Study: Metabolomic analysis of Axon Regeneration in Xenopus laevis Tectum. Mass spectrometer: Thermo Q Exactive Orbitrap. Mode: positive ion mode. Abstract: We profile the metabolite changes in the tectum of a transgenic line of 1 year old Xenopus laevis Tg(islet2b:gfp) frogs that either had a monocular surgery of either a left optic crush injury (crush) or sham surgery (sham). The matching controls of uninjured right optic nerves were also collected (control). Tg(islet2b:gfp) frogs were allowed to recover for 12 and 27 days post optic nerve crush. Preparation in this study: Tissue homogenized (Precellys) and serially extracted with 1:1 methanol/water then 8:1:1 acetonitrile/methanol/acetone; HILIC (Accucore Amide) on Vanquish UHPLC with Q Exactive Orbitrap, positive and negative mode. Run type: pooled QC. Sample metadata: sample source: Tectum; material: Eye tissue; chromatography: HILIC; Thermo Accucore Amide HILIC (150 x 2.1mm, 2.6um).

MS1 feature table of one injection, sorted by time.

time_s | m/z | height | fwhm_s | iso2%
174 | 270.2780 | 1.1e6 | 4 | -
174 | 312.2883 | 1.0e6 | 4 | -
174 | 271.2733 | 1.0e6 | 4 | -
174 | 366.2907 | 1.0e6 | 4 | 30
174 | 564.3564 | 1.0e6 | 4 | -
174 | 610.3690 | 1.0e6 | 3 | 33
174 | 296.2936 | 1.0e6 | 6 | -
174 | 312.3613 | 9.9e5 | 5 | -
174 | 153.1381 | 9.8e5 | 4 | -
174 | 608.3828 | 9.7e5 | 3 | -
174 | 285.2889 | 9.6e5 | 4 | -
174 | 453.2080 | 9.6e5 | 6 | -
174 | 273.1661 | 9.4e5 | 7 | -
174 | 362.3037 | 9.3e5 | 4 | -
174 | 277.1130 | 9.1e5 | 4 | -
174 | 696.4349 | 9.1e5 | 4 | -
174 | 139.1225 | 9.1e5 | 3 | -
174 | 81.0451 | 9.0e5 | 4 | -
174 | 365.1558 | 8.9e5 | 6 | -
174 | 388.3920 | 8.8e5 | 6 | -
174 | 349.1817 | 8.8e5 | 5 | -
174 | 288.2885 | 8.7e5 | 4 | -
174 | 196.2053 | 8.6e5 | 4 | -
174 | 522.3171 | 8.6e5 | 3 | -
174 | 114.0661 | 8.5e5 | 4 | -
174 | 698.4214 | 8.5e5 | 3 | -
174 | 230.2470 | 8.2e5 | 4 | -
174 | 393.2078 | 8.2e5 | 5 | -
174 | 587.2726 | 8.0e5 | 3 | -
174 | 652.4090 | 8.0e5 | 3 | -
174 | 409.1818 | 7.9e5 | 7 | -
174 | 553.3115 | 7.7e5 | 6 | -
174 | 321.1296 | 7.6e5 | 6 | -
174 | 115.1229 | 7.4e5 | 3 | -
174 | 916.5650 | 7.3e5 | 3 | -
174 | 641.3634 | 7.3e5 | 5 | -
174 | 493.3115 | 7.3e5 | 5 | -
174 | 111.0916 | 7.3e5 | 4 | -
174 | 342.3353 | 7.2e5 | 6 | -
174 | 118.1225 | 7.2e5 | 4 | -
174 | 71.0820 | 7.1e5 | 4 | -
174 | 338.2594 | 7.0e5 | 6 | -
174 | 654.3949 | 7.0e5 | 3 | 47
174 | 195.1485 | 6.7e5 | 3 | -
174 | 675.3247 | 6.5e5 | 6 | -
174 | 631.2983 | 6.5e5 | 6 | -
174 | 180.0583 | 6.5e5 | 5 | -
174 | 444.3302 | 6.5e5 | 4 | -
174 | 123.0789 | 6.5e5 | 4 | -
174 | 452.2657 | 6.4e5 | 3 | -
174 | 541.2598 | 6.3e5 | 5 | -
174 | 285.3269 | 6.3e5 | 4 | -
174 | 752.5124 | 6.2e5 | 4 | -
174 | 421.3156 | 6.0e5 | 6 | -
174 | 69.0452 | 6.0e5 | 4 | -
174 | 537.3376 | 5.8e5 | 6 | -
174 | 764.5202 | 5.6e5 | 4 | -
174 | 599.3876 | 5.4e5 | 6 | -
174 | 437.2340 | 5.3e5 | 3 | -
174 | 212.1485 | 5.3e5 | 4 | -
174 | 328.2317 | 5.3e5 | 5 | -
174 | 543.2466 | 5.2e5 | 6 | -
174 | 155.1173 | 5.2e5 | 5 | -
174 | 525.2862 | 5.2e5 | 7 | -
174 | 208.1172 | 5.2e5 | 3 | -
174 | 277.1038 | 5.2e5 | 8 | -
174 | 462.3476 | 5.1e5 | 7 | -
174 | 308.2419 | 5.1e5 | 4 | -
174 | 388.2401 | 5.0e5 | 3 | -
174 | 119.0852 | 5.0e5 | 8 | -
174 | 340.3925 | 4.9e5 | 8 | -
174 | 371.0906 | 4.9e5 | 7 | -
174 | 132.1016 | 4.8e5 | 9 | -
174 | 796.5378 | 4.8e5 | 4 | -
174 | 481.2597 | 4.7e5 | 5 | -
174 | 124.0867 | 4.7e5 | 4 | -
174 | 195.1220 | 4.6e5 | 7 | -
174 | 376.3558 | 4.6e5 | 4 | -
174 | 272.2937 | 4.3e5 | 6 | -
174 | 792.5502 | 4.2e5 | 4 | -
174 | 133.0756 | 4.0e5 | 8 | -
174 | 330.3142 | 3.9e5 | 5 | -
174 | 581.3634 | 3.9e5 | 10 | -
174 | 786.4719 | 3.9e5 | 6 | -
174 | 331.2077 | 3.8e5 | 6 | -
174 | 272.0993 | 3.8e5 | 6 | -
174 | 351.1995 | 3.7e5 | 6 | -
174 | 482.4031 | 3.7e5 | 7 | -
174 | 97.0762 | 3.7e5 | 3 | -
174 | 268.2107 | 3.6e5 | 3 | -
174 | 239.1480 | 3.6e5 | 6 | -
174 | 613.3375 | 3.6e5 | 7 | -
174 | 390.3350 | 3.5e5 | 6 | -
174 | 629.3120 | 3.5e5 | 6 | -
174 | 144.9817 | 3.5e5 | 9 | -
174 | 635.3642 | 3.5e5 | 4 | -
174 | 836.5184 | 3.5e5 | 4 | -
174 | 625.3897 | 3.4e5 | 10 | -
174 | 387.0854 | 3.4e5 | 8 | -
174 | 402.3561 | 3.4e5 | 7 | -
174 | 445.2862 | 3.4e5 | 7 | -
174 | 340.3561 | 3.3e5 | 8 | -
174 | 374.2607 | 3.3e5 | 7 | -
174 | 101.1074 | 3.3e5 | 6 | -
174 | 527.2726 | 3.3e5 | 6 | -
174 | 330.1985 | 3.2e5 | 8 | -
174 | 483.2463 | 3.2e5 | 8 | -
174 | 119.1177 | 3.2e5 | 6 | -
174 | 372.2577 | 3.2e5 | 7 | -
174 | 193.1329 | 3.1e5 | 8 | -
174 | 313.1972 | 3.1e5 | 8 | -
174 | 742.4461 | 3.0e5 | 5 | -
174 | 414.3348 | 3.0e5 | 8 | -
174 | 302.2831 | 3.0e5 | 8 | -
174 | 200.2365 | 2.9e5 | 3 | -
174 | 369.3824 | 2.9e5 | 6 | -
174 | 604.3510 | 2.9e5 | 9 | -
174 | 358.2263 | 2.9e5 | 7 | -
174 | 877.4940 | 2.9e5 | 8 | -
174 | 188.1639 | 2.9e5 | 7 | -
174 | 569.3121 | 2.9e5 | 6 | -
174 | 240.1796 | 2.8e5 | 8 | -
174 | 416.2838 | 2.8e5 | 5 | -
174 | 669.4153 | 2.8e5 | 4 | -
174 | 354.4079 | 2.8e5 | 8 | -
174 | 340.2566 | 2.8e5 | 7 | -
174 | 334.2856 | 2.7e5 | 5 | -
174 | 564.3941 | 2.7e5 | 6 | -
174 | 156.1378 | 2.6e5 | 8 | -
174 | 550.6259 | 2.5e5 | 4 | -
174 | 768.5502 | 2.5e5 | 6 | -
174 | 158.1534 | 2.5e5 | 3 | -
174 | 336.2359 | 2.5e5 | 6 | -
174 | 314.3401 | 2.5e5 | 6 | -
174 | 659.5809 | 2.5e5 | 7 | -
174 | 495.0885 | 2.5e5 | 7 | -
174 | 148.0963 | 2.4e5 | 8 | -
174 | 195.0983 | 2.4e5 | 3 | -
174 | 251.1844 | 2.4e5 | 7 | -
174 | 449.2854 | 2.4e5 | 9 | -
174 | 336.2733 | 2.4e5 | 7 | -
174 | 526.4293 | 2.4e5 | 6 | -
174 | 91.0535 | 2.3e5 | 8 | -
174 | 280.2988 | 2.3e5 | 6 | -
174 | 210.1343 | 2.3e5 | 12 | -
174 | 361.2913 | 2.3e5 | 5 | -
174 | 516.3876 | 2.2e5 | 8 | -
174 | 556.4398 | 2.2e5 | 5 | -
174 | 434.2651 | 2.2e5 | 8 | -
174 | 467.2994 | 2.2e5 | 5 | -
174 | 242.2468 | 2.2e5 | 6 | -
174 | 789.4424 | 2.1e5 | 4 | -
174 | 774.5395 | 2.1e5 | 6 | -
174 | 244.2262 | 2.1e5 | 5 | -
174 | 87.7169 | 2.1e5 | 3 | -
174 | 252.1431 | 2.0e5 | 9 | -
174 | 405.0517 | 2.0e5 | 8 | -
174 | 222.1692 | 2.0e5 | 8 | -
174 | 633.2959 | 2.0e5 | 6 | -
174 | 773.4414 | 2.0e5 | 6 | -
174 | 570.4548 | 1.9e5 | 8 | -
174 | 87.7139 | 1.9e5 | 4 | -
174 | 244.2626 | 1.9e5 | 8 | -
174 | 334.2723 | 1.9e5 | 6 | -
174 | 789.4604 | 1.8e5 | 5 | -
174 | 766.5351 | 1.7e5 | 6 | -
174 | 250.2003 | 1.7e5 | 12 | -
174 | 155.1537 | 1.7e5 | 8 | -
174 | 849.4419 | 1.7e5 | 9 | -
174 | 400.3039 | 1.7e5 | 6 | -
174 | 129.1383 | 1.7e5 | 6 | -
174 | 657.3632 | 1.7e5 | 8 | -
174 | 166.0719 | 1.7e5 | 3 | -
174 | 460.3088 | 1.6e5 | 8 | -
174 | 213.1378 | 1.6e5 | 8 | -
174 | 701.3900 | 1.6e5 | 13 | -
174 | 184.2053 | 1.6e5 | 8 | -
174 | 748.5249 | 1.6e5 | 6 | -
174 | 449.3467 | 1.4e5 | 8 | -
174 | 812.5181 | 1.4e5 | 15 | -
174 | 87.7159 | 1.4e5 | 6 | -
176 | 789.4753 | 1.3e5 | 7 | -
176 | 364.3194 | 1.3e5 | 13 | -
180 | 832.5815 | 2.7e5 | 4 | -
180 | 284.3217 | 2.2e5 | 4 | -
181 | 102.0914 | 1.5e6 | 4 | -
181 | 79.9901 | 9.8e5 | 4 | -
181 | 88.1123 | 6.0e5 | 4 | -
181 | 146.1170 | 4.3e5 | 5 | -
181 | 95.0606 | 3.3e5 | 4 | -
181 | 87.0920 | 3.2e5 | 4 | -
181 | 305.1558 | 2.1e5 | 5 | -
182 | 917.5685 | 2.4e5 | 6 | -
186 | 195.1485 | 1.7e6 | 3 | -
186 | 300.2006 | 1.7e6 | 3 | -
186 | 299.3046 | 1.7e6 | 3 | -
186 | 324.1498 | 1.7e6 | 3 | -
186 | 318.2779 | 1.6e6 | 3 | -
186 | 316.2107 | 1.6e6 | 3 | -
186 | 326.3768 | 1.6e6 | 3 | -
186 | 286.3093 | 1.6e6 | 3 | -
186 | 139.1225 | 1.5e6 | 3 | -
186 | 182.1898 | 1.5e6 | 3 | -
186 | 236.1498 | 1.5e6 | 3 | -
186 | 79.9901 | 1.5e6 | 3 | -
186 | 368.4236 | 1.4e6 | 3 | -
186 | 476.3047 | 1.4e6 | 3 | -
186 | 258.2782 | 1.4e6 | 3 | -
186 | 620.4344 | 1.3e6 | 3 | -
186 | 230.2470 | 1.3e6 | 3 | -
186 | 576.4084 | 1.3e6 | 3 | -
186 | 205.0787 | 1.3e6 | 3 | -
186 | 273.1661 | 1.3e6 | 3 | -
186 | 532.3823 | 1.3e6 | 3 | -
186 | 261.1299 | 1.3e6 | 3 | -
186 | 305.1558 | 1.2e6 | 4 | -
186 | 272.2573 | 1.2e6 | 3 | -
186 | 277.1130 | 1.2e6 | 3 | -
186 | 159.0272 | 1.2e6 | 3 | -
186 | 243.1483 | 1.2e6 | 3 | -
186 | 312.2884 | 1.1e6 | 3 | -
186 | 270.2781 | 1.1e6 | 3 | -
186 | 520.3308 | 1.1e6 | 3 | -
186 | 138.0487 | 1.0e6 | 3 | -
186 | 196.2053 | 1.0e6 | 3 | -
186 | 374.3402 | 9.6e5 | 3 | -
186 | 242.2833 | 9.5e5 | 3 | -
186 | 105.1104 | 9.2e5 | 3 | -
186 | 664.4605 | 9.2e5 | 3 | -
186 | 270.3144 | 9.0e5 | 3 | -
186 | 349.1819 | 8.5e5 | 3 | -
186 | 872.5390 | 8.5e5 | 3 | -
186 | 95.0606 | 8.4e5 | 3 | -
186 | 111.0916 | 8.3e5 | 3 | -
186 | 338.2594 | 8.3e5 | 3 | -
186 | 378.1966 | 8.2e5 | 3 | -
186 | 153.1381 | 8.1e5 | 3 | -
186 | 208.1172 | 8.1e5 | 3 | -
186 | 175.0011 | 8.0e5 | 3 | -
186 | 362.3038 | 8.0e5 | 3 | -
186 | 337.1450 | 7.9e5 | 3 | -
186 | 916.5652 | 7.9e5 | 3 | 18
186 | 564.3567 | 7.7e5 | 3 | -
186 | 229.1327 | 7.5e5 | 3 | -
186 | 566.3433 | 7.4e5 | 3 | -
186 | 186.1482 | 7.3e5 | 3 | -
186 | 209.1641 | 7.2e5 | 3 | -
186 | 488.3562 | 7.2e5 | 3 | -
186 | 127.1227 | 7.1e5 | 3 | -
186 | 960.5910 | 7.1e5 | 3 | -
186 | 124.0867 | 7.0e5 | 3 | -
186 | 316.3198 | 6.7e5 | 3 | -
186 | 155.1174 | 6.7e5 | 3 | -
186 | 212.1484 | 6.5e5 | 3 | -
186 | 118.1225 | 6.4e5 | 3 | -
186 | 708.4867 | 6.4e5 | 4 | -
186 | 240.1796 | 6.3e5 | 3 | -
186 | 608.3827 | 6.2e5 | 3 | -
186 | 784.4873 | 6.1e5 | 3 | -
186 | 308.2419 | 6.0e5 | 3 | -
186 | 312.3612 | 6.0e5 | 5 | -
186 | 696.4350 | 6.0e5 | 3 | -
186 | 288.2885 | 6.0e5 | 3 | -
186 | 635.3641 | 5.9e5 | 3 | -
186 | 250.1037 | 5.5e5 | 3 | -
186 | 652.4090 | 5.4e5 | 3 | -
186 | 166.0718 | 5.4e5 | 3 | -
186 | 195.1221 | 5.3e5 | 3 | -
186 | 444.3302 | 5.2e5 | 3 | -
186 | 328.2316 | 5.2e5 | 3 | -
186 | 184.1706 | 5.2e5 | 5 | -
186 | 272.2936 | 5.2e5 | 3 | -
186 | 828.5131 | 5.1e5 | 4 | -
186 | 69.0452 | 5.0e5 | 3 | -
186 | 522.3174 | 5.0e5 | 3 | -
186 | 200.0536 | 4.9e5 | 3 | -
186 | 610.3693 | 4.9e5 | 3 | -
186 | 493.3116 | 4.8e5 | 5 | -
186 | 599.3878 | 4.8e5 | 3 | -
186 | 388.3921 | 4.8e5 | 3 | -
186 | 371.0908 | 4.8e5 | 5 | -
186 | 369.3824 | 4.8e5 | 4 | -
186 | 342.3353 | 4.7e5 | 3 | -
186 | 489.3123 | 4.6e5 | 3 | -
186 | 740.4606 | 4.6e5 | 3 | -
186 | 180.0584 | 4.6e5 | 3 | -
186 | 222.1692 | 4.5e5 | 3 | -
186 | 71.0820 | 4.5e5 | 3 | -
186 | 334.2858 | 4.5e5 | 3 | -
186 | 752.5129 | 4.5e5 | 3 | -
186 | 330.3141 | 4.4e5 | 4 | -
186 | 251.1843 | 4.4e5 | 3 | -
186 | 497.2339 | 4.4e5 | 5 | -
186 | 195.0982 | 4.3e5 | 3 | -
186 | 654.3956 | 4.2e5 | 3 | -
186 | 158.1534 | 4.1e5 | 3 | -
186 | 340.3924 | 4.1e5 | 3 | -
186 | 97.0762 | 4.0e5 | 3 | -
186 | 133.0757 | 4.0e5 | 3 | -
186 | 116.1069 | 4.0e5 | 3 | -
186 | 244.2263 | 3.9e5 | 3 | -
186 | 313.1972 | 3.9e5 | 5 | -
186 | 537.3376 | 3.9e5 | 3 | -
186 | 170.1549 | 3.7e5 | 5 | -
186 | 376.3559 | 3.6e5 | 4 | -
186 | 200.2365 | 3.6e5 | 4 | -
186 | 467.2997 | 3.5e5 | 3 | -
186 | 268.2107 | 3.4e5 | 3 | -
186 | 481.2597 | 3.4e5 | 3 | -
186 | 340.2567 | 3.3e5 | 5 | -
186 | 462.3480 | 3.3e5 | 3 | -
186 | 792.5511 | 3.3e5 | 4 | -
186 | 250.2004 | 3.3e5 | 3 | -
186 | 445.2863 | 3.2e5 | 4 | -
186 | 276.2678 | 3.1e5 | 3 | -
186 | 509.2856 | 3.1e5 | 6 | -
186 | 625.3896 | 2.9e5 | 5 | -
186 | 239.1480 | 2.9e5 | 3 | -
186 | 388.2400 | 2.9e5 | 4 | -
186 | 190.1584 | 2.9e5 | 3 | -
186 | 213.1378 | 2.8e5 | 3 | -
186 | 675.3249 | 2.8e5 | 6 | -
186 | 159.1123 | 2.8e5 | 4 | -
186 | 698.4213 | 2.7e5 | 3 | -
186 | 115.1229 | 2.7e5 | 4 | -
186 | 351.1996 | 2.7e5 | 3 | -
186 | 525.2863 | 2.6e5 | 3 | -
186 | 101.1074 | 2.5e5 | 3 | -
186 | 764.5199 | 2.5e5 | 3 | -
186 | 202.1794 | 2.4e5 | 5 | -
186 | 854.5654 | 2.4e5 | 3 | -
186 | 612.3659 | 2.2e5 | 4 | -
186 | 277.0766 | 2.2e5 | 3 | -
186 | 212.2001 | 2.2e5 | 3 | -
186 | 129.1383 | 2.2e5 | 7 | -
186 | 796.5391 | 2.1e5 | 3 | -
186 | 372.2420 | 2.1e5 | 3 | -
186 | 132.0028 | 2.0e5 | 3 | -
186 | 478.2911 | 2.0e5 | 3 | -
186 | 336.2731 | 2.0e5 | 5 | -
186 | 511.3259 | 1.9e5 | 5 | -
186 | 430.3872 | 1.8e5 | 4 | -
186 | 334.2726 | 1.8e5 | 3 | -
186 | 393.2843 | 1.7e5 | 4 | -
186 | 156.1378 | 1.7e5 | 5 | -
186 | 91.0536 | 1.6e5 | 4 | -
186 | 766.5345 | 1.6e5 | 4 | -
186 | 460.2674 | 1.6e5 | 4 | -
186 | 774.5396 | 1.5e5 | 3 | -
186 | 106.0863 | 1.4e5 | 4 | -
186 | 87.7180 | 1.4e5 | 5 | -
186 | 428.3717 | 1.3e5 | 3 | -
186 | 460.3097 | 1.3e5 | 5 | -
187 | 806.5665 | 1.4e6 | 4 | 22
187 | 88.1124 | 9.8e5 | 3 | -
187 | 81.0451 | 8.2e5 | 3 | -
187 | 87.0920 | 7.6e5 | 3 | -
187 | 123.0789 | 7.1e5 | 3 | -
187 | 832.5820 | 4.4e5 | 4 | -
187 | 102.1278 | 4.3e5 | 4 | -
187 | 878.5661 | 3.7e5 | 4 | -
187 | 214.1810 | 3.2e5 | 3 | -
187 | 804.5503 | 2.9e5 | 4 | -
187 | 834.5982 | 2.3e5 | 5 | -
187 | 82.0529 | 2.0e5 | 4 | -
187 | 200.1653 | 2.0e5 | 4 | -
187 | 781.5537 | 1.9e5 | 4 | -
187 | 97.0398 | 1.6e5 | 3 | -
187 | 792.5872 | 1.4e5 | 5 | -
194 | 282.3146 | 1.4e5 | 4 | -
200 | 105.0424 | 1.4e6 | 3 | -
200 | 304.2987 | 1.1e6 | 4 | -
200 | 100.1122 | 1.0e6 | 4 | -
200 | 256.2989 | 9.8e5 | 4 | -
200 | 298.3093 | 8.8e5 | 4 | -
200 | 758.5669 | 6.2e5 | 5 | -
200 | 782.5671 | 6.0e5 | 5 | 10
200 | 300.3249 | 5.7e5 | 4 | -
200 | 780.5512 | 5.5e5 | 5 | -
200 | 360.3610 | 4.5e5 | 4 | -
200 | 102.0915 | 4.5e5 | 3 | -
200 | 79.9901 | 4.1e5 | 3 | -
200 | 248.2211 | 3.9e5 | 4 | -
200 | 279.0923 | 3.8e5 | 4 | -
200 | 746.6035 | 3.6e5 | 5 | 9
200 | 730.5356 | 3.4e5 | 5 | -
200 | 808.5828 | 2.8e5 | 5 | -
200 | 141.1382 | 2.8e5 | 4 | -
200 | 123.0789 | 2.4e5 | 4 | -
200 | 95.0606 | 2.2e5 | 4 | -
200 | 81.0451 | 2.1e5 | 4 | -
200 | 200.1653 | 2.1e5 | 4 | -
200 | 786.5982 | 2.1e5 | 5 | -
200 | 734.5674 | 2.0e5 | 4 | -
200 | 167.1538 | 1.9e5 | 4 | -
200 | 313.3201 | 1.8e5 | 4 | -
200 | 87.0920 | 1.8e5 | 4 | -
200 | 233.2004 | 1.8e5 | 4 | -
200 | 314.3041 | 1.8e5 | 4 | -
200 | 182.1031 | 1.7e5 | 4 | -
